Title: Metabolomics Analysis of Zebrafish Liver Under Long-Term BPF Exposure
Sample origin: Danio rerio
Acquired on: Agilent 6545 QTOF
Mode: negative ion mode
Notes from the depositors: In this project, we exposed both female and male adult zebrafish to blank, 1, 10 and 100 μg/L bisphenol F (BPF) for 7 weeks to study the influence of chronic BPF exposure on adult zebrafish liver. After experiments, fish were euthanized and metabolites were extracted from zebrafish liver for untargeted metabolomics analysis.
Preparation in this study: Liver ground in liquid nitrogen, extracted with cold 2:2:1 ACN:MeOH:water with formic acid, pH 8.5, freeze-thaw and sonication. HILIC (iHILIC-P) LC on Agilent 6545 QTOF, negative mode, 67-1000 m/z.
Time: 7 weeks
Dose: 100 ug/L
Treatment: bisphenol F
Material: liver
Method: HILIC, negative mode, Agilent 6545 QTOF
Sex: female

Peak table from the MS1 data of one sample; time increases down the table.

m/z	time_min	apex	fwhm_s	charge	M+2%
999.1	6.07	3.2e2	10	-	-
105.9	6.12	3.1e2	10	-	-
256.1	6.17	3.7e2	5	-	-
101.1	6.18	3.0e2	7	-	-
165.0	6.28	3.6e2	16	-	-
157.1	6.32	3.2e2	18	-	-
187.0	6.35	3.3e2	4	-	-
167.0	6.37	3.8e2	13	-	-
322.1	6.37	3.1e2	6	-	-
105.9	6.40	3.9e2	16	-	-
111.0	6.40	3.2e2	4	-	-
143.1	6.42	3.2e2	12	-	-
101.1	6.43	4.0e2	15	-	-
293.2	6.51	3.6e2	22	-	-
97.0	6.51	3.2e2	10	-	-
157.1	6.53	3.5e2	6	-	-
157.1	6.56	3.0e2	6	-	-
328.1	6.73	2.8e2	8	-	-
341.1	6.85	3.5e2	7	-	-
81.0	6.88	3.0e2	11	-	-
280.0	7.00	3.6e2	4	-	-
548.2	7.00	3.5e2	5	-	-
293.2	7.06	3.5e2	13	-	-
143.1	7.06	3.2e2	25	-	-
560.9	7.08	3.2e2	42	-	-
191.0	7.13	2.9e2	6	-	-
96.0	7.16	3.4e2	23	-	-
177.0	7.18	3.7e2	9	-	-
115.1	7.18	3.3e2	18	-	-
270.0	7.24	3.8e2	8	-	-
157.1	7.38	2.9e2	17	-	-
425.1	7.44	3.0e2	9	-	-
176.9	7.56	3.9e2	9	-	-
305.0	7.59	3.9e2	6	-	-
81.0	7.63	3.5e2	20	-	-
143.1	7.73	3.2e2	15	-	-
445.1	7.76	3.5e2	4	-	-
587.0	7.86	3.4e2	4	-	-
157.1	7.86	2.3e2	7	-	-
115.1	7.92	3.1e2	13	-	-
